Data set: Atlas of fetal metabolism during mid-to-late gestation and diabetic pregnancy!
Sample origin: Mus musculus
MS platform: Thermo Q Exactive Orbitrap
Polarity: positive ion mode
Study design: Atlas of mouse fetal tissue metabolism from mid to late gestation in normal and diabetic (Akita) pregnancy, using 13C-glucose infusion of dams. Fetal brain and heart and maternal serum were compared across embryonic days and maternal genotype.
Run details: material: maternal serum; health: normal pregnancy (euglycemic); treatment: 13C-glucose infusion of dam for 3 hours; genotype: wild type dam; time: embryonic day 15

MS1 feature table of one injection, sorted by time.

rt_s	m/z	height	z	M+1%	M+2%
325	631.1076	1.8e5	1	17	-
325	200.9785	1.6e5	-	-	-
325	212.0838	1.4e5	-	-	-
325	212.1260	1.3e5	-	-	-
325	439.0512	1.3e5	-	-	-
325	212.0141	1.0e5	-	-	-
325	430.0667	7.5e4	-	-	-
325	264.1540	6.2e4	-	-	-
325	483.0440	4.8e4	-	-	-
325	104.0819	4.0e4	-	-	-
325	634.1639	3.9e4	-	-	-
325	193.1179	3.9e4	-	-	-
325	183.0413	3.7e4	-	-	-
325	185.1644	3.4e4	-	-	-
325	639.0936	3.4e4	-	-	-
325	191.1102	2.4e4	-	-	-
328	526.1598	3.4e5	1	19	-
328	518.1743	3.3e5	1	19	-
328	431.0630	2.3e5	1	12	-
328	182.1017	1.7e5	-	-	-
328	130.0609	6.2e4	-	-	-
328	304.1741	5.7e4	-	-	-
328	170.0839	5.6e4	-	-	-
328	512.1636	5.0e4	-	-	-
328	630.1107	5.0e4	-	-	-
328	604.1370	4.7e4	-	-	-
328	490.1832	4.6e4	-	-	-
328	661.0769	4.3e4	-	-	-
328	129.1020	4.2e4	-	-	-
328	197.0577	3.8e4	-	-	-
328	212.0778	2.9e4	-	-	-
331	160.0963	3.1e5	-	-	-
331	282.1185	2.8e5	1	12	-
331	396.1070	2.8e5	1	12	-
331	645.1036	2.0e5	1	20	-
331	212.0623	1.4e5	-	-	-
331	529.2168	1.2e5	1	19	-
331	318.1496	9.7e4	-	-	-
331	171.0892	9.0e4	-	-	-
331	213.0935	8.4e4	-	-	-
331	525.1638	7.3e4	-	-	-
331	170.1157	7.3e4	-	-	-
331	653.0896	6.6e4	-	-	-
331	421.1065	4.9e4	-	-	-
331	104.0594	4.2e4	-	-	-
331	212.0504	3.7e4	-	-	-
331	373.1352	3.6e4	-	-	-
331	461.0328	3.6e4	-	-	-
331	241.0421	3.4e4	-	-	-
331	420.1232	2.6e4	-	-	-
331	145.0967	2.5e4	-	-	-
334	292.1491	4.4e5	1	17	11
334	118.0905	3.4e5	-	-	-
334	124.0867	2.9e5	-	-	-
334	616.1742	2.2e5	1	44	-
334	158.0443	2.0e5	1	14	-
334	356.2164	2.0e5	1	19	-
334	259.0526	2.0e5	-	-	-
334	422.1031	1.8e5	-	-	-
334	212.0115	1.6e5	-	-	-
334	339.1748	1.5e5	1	19	-
334	118.1031	1.5e5	-	-	-
334	212.1049	1.2e5	-	-	-
334	212.1748	1.1e5	-	-	-
334	318.0650	8.1e4	-	-	-
334	282.1534	7.9e4	-	-	-
334	212.1031	7.7e4	-	-	-
334	217.1539	7.5e4	-	-	-
334	159.1123	7.4e4	-	-	-
334	278.1225	7.0e4	-	-	-
334	130.0463	6.9e4	-	-	-
334	923.9061	6.4e4	-	-	-
334	188.0911	5.7e4	-	-	-
334	538.1601	4.8e4	-	-	-
334	174.0756	3.8e4	-	-	-
334	667.0845	3.7e4	-	-	-
334	278.1334	3.7e4	-	-	-
334	604.3730	3.5e4	-	-	-
334	831.6164	3.2e4	-	-	-
334	500.2946	3.1e4	-	-	-
334	320.1688	2.8e4	-	-	-
334	838.2000	2.7e4	-	-	-
334	238.0735	2.7e4	-	-	-
337	482.1530	2.0e5	-	-	-
337	341.1726	1.9e5	1	19	-
337	249.1071	1.7e5	-	-	-
337	164.0734	1.5e5	-	-	-
337	445.0592	1.3e5	-	-	-
337	127.0499	1.2e5	-	-	-
337	304.1489	1.1e5	-	-	-
337	245.0758	8.6e4	-	-	-
337	923.3502	8.2e4	-	-	-
337	84.0811	7.2e4	-	-	-
337	272.0882	6.9e4	-	-	-
337	170.1505	6.8e4	-	-	-
337	831.4156	6.1e4	-	-	-
337	170.0845	5.9e4	-	-	-
337	168.0650	5.9e4	-	-	-
337	147.0470	5.6e4	-	-	-
337	177.0864	5.5e4	-	-	-
337	170.0858	5.1e4	-	-	-
337	188.1015	5.1e4	-	-	-
337	500.0799	4.9e4	-	-	-
337	235.0916	4.2e4	-	-	-
337	552.1560	4.0e4	-	-	-
337	656.1459	3.8e4	-	-	-
337	104.0987	3.7e4	-	-	-
337	100.0394	3.7e4	-	-	-
337	351.1745	3.7e4	-	-	-
337	368.2162	3.4e4	-	-	-
337	216.1222	3.3e4	-	-	-
337	116.1433	3.1e4	-	-	-
337	831.5165	3.0e4	-	-	-
340	118.1211	2.5e5	1	14	-
340	194.1017	1.6e5	-	-	-
340	733.2526	1.5e5	1	49	-
340	240.1081	1.4e5	-	-	-
340	212.1292	1.4e5	-	-	-
340	352.1696	8.9e4	-	-	-
340	212.1778	8.8e4	-	-	-
340	923.5723	8.1e4	-	-	-
340	187.1071	6.8e4	-	-	-
340	130.1017	6.7e4	-	-	-
340	155.0098	6.2e4	-	-	-
340	245.0151	5.5e4	-	-	-
340	180.0318	3.1e4	-	-	-
340	334.1845	2.7e4	-	-	-
340	345.1755	2.2e4	-	-	-
343	166.0719	1.3e5	-	-	-
343	923.4614	4.9e4	-	-	-
343	831.1173	4.5e4	-	-	-
343	197.0528	4.1e4	-	-	-
343	923.7953	3.5e4	-	-	-
343	404.9836	2.7e4	-	-	-
343	215.1383	2.3e4	-	-	-
346	116.0362	1.9e5	-	-	-
346	267.0576	1.1e5	-	-	-
346	290.1335	6.6e4	-	-	-
346	257.0734	3.2e4	-	-	-
346	831.3151	2.7e4	-	-	-
346	161.0996	2.5e4	-	-	-
349	117.0677	3.4e5	-	-	-
349	173.0915	1.8e5	-	-	-
349	337.1590	6.4e4	-	-	-
349	923.6839	5.6e4	-	-	-
349	245.1485	5.3e4	-	-	-
349	113.0347	3.1e4	-	-	-
349	981.4790	2.9e4	-	-	-
349	184.0599	2.8e4	-	-	-
349	872.3270	2.8e4	-	-	-
349	981.5909	2.7e4	-	-	-
349	204.1417	2.5e4	-	-	-
349	420.0877	2.2e4	-	-	-
349	165.1129	2.0e4	-	-	-
352	116.0874	2.8e5	-	-	-
352	250.1386	2.7e5	-	-	-
352	116.0593	2.0e5	-	-	-
352	230.1322	1.0e5	-	-	-
352	117.0397	6.9e4	-	-	-
352	214.1177	5.2e4	-	-	-
352	262.1385	5.1e4	-	-	-
352	381.1785	4.4e4	-	-	-
352	113.1076	4.3e4	-	-	-
352	972.4788	3.8e4	-	-	-
352	309.1465	3.8e4	-	-	-
352	225.1154	3.4e4	-	-	-
352	154.0438	2.9e4	-	-	-
352	277.0881	2.3e4	-	-	-
356	970.6975	4.6e5	-	-	-
356	968.4726	1.8e5	-	-	-
356	968.2506	1.3e5	-	-	-
356	211.1045	1.2e5	-	-	-
356	731.2366	1.1e5	1	48	-
356	227.1380	9.8e4	-	-	-
356	133.0758	7.5e4	-	-	-
356	174.1482	4.4e4	-	-	-
356	227.0783	3.9e4	-	-	-
356	276.1253	3.4e4	-	-	-
356	152.0702	3.4e4	-	-	-
356	160.0339	3.2e4	-	-	-
356	217.1175	3.0e4	-	-	-
359	117.0677	3.8e5	-	-	-
359	116.0786	3.1e5	-	-	-
359	122.0807	2.9e5	-	-	-
359	116.0650	2.9e5	-	-	-
359	116.0769	2.0e5	-	-	-
359	116.0609	1.9e5	-	-	-
359	138.0520	1.8e5	-	-	-
359	971.0310	1.8e5	-	-	-
359	968.3613	1.4e5	3	104	-
359	133.0430	1.3e5	-	-	-
359	219.1330	9.9e4	-	-	-
359	354.2007	8.9e4	-	-	-
359	90.0916	4.1e4	-	-	-
359	331.1599	3.6e4	-	-	-
359	445.1631	3.3e4	-	-	-
359	498.2791	3.3e4	-	-	-
362	229.1538	4.8e5	1	11	-
362	90.0552	4.4e5	-	-	-
362	116.0617	2.5e5	-	-	-
